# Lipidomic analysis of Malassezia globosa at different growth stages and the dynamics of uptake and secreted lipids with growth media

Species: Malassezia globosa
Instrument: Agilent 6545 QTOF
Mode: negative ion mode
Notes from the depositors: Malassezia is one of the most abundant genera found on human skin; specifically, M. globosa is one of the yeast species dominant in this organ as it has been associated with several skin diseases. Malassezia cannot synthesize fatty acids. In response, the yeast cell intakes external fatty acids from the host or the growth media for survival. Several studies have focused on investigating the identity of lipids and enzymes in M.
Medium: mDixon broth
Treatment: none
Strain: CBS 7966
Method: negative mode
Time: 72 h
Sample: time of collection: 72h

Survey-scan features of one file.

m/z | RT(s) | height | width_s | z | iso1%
490.310 | 1055 | 1.0e3 | 3 | - | -
213.016 | 1055 | 8.9e2 | 3 | - | -
129.000 | 1055 | 1.4e3 | 6 | - | -
112.007 | 1055 | 1.4e3 | 5 | - | -
168.836 | 1055 | 9.9e2 | 13 | - | -
166.041 | 1056 | 1.3e3 | 4 | - | -
1366.319 | 1056 | 9.0e2 | 4 | - | -
220.027 | 1056 | 1.2e3 | 5 | - | -
1434.325 | 1056 | 1.1e3 | 2 | 1 | 89
1406.322 | 1056 | 1.0e3 | 4 | 1 | 55
462.320 | 1056 | 9.9e2 | 2 | - | -
167.038 | 1056 | 9.0e2 | 7 | - | -
1394.317 | 1057 | 1.4e3 | 4 | 1 | 52
207.011 | 1057 | 1.2e3 | 8 | - | -
1347.326 | 1057 | 1.3e3 | 4 | 1 | 131
1417.334 | 1057 | 1.1e3 | 6 | 1 | 127
1432.323 | 1057 | 9.5e2 | 4 | 1 | 91
224.030 | 1057 | 1.3e3 | 6 | - | -
163.004 | 1057 | 1.2e3 | 2 | - | -
1324.328 | 1057 | 9.0e2 | 4 | - | -
1365.321 | 1057 | 8.8e2 | 6 | - | -
149.007 | 1058 | 2.0e3 | 4 | - | -
1388.323 | 1058 | 1.5e3 | 4 | - | -
458.317 | 1058 | 1.4e3 | 9 | - | -
1363.320 | 1058 | 9.9e2 | 6 | - | -
487.353 | 1058 | 1.7e3 | 2 | - | -
461.330 | 1059 | 1.3e3 | 16 | - | -
233.029 | 1059 | 9.0e2 | 6 | - | -
159.022 | 1059 | 1.0e3 | 4 | - | -
116.929 | 1059 | 1.5e3 | 3 | - | -
1027.163 | 1059 | 1.3e3 | 4 | - | -
1025.164 | 1060 | 1.4e3 | 3 | 1 | 98
247.024 | 1061 | 1.1e3 | 9 | - | -
219.029 | 1061 | 1.4e3 | 9 | - | -
174.025 | 1061 | 1.0e3 | 3 | - | -
607.460 | 1061 | 9.6e2 | 4 | - | -
415.322 | 1062 | 1.5e3 | 10 | - | -
216.016 | 1062 | 9.6e2 | 8 | - | -
471.382 | 1063 | 2.0e3 | 7 | - | -
217.012 | 1063 | 1.1e3 | 4 | - | -
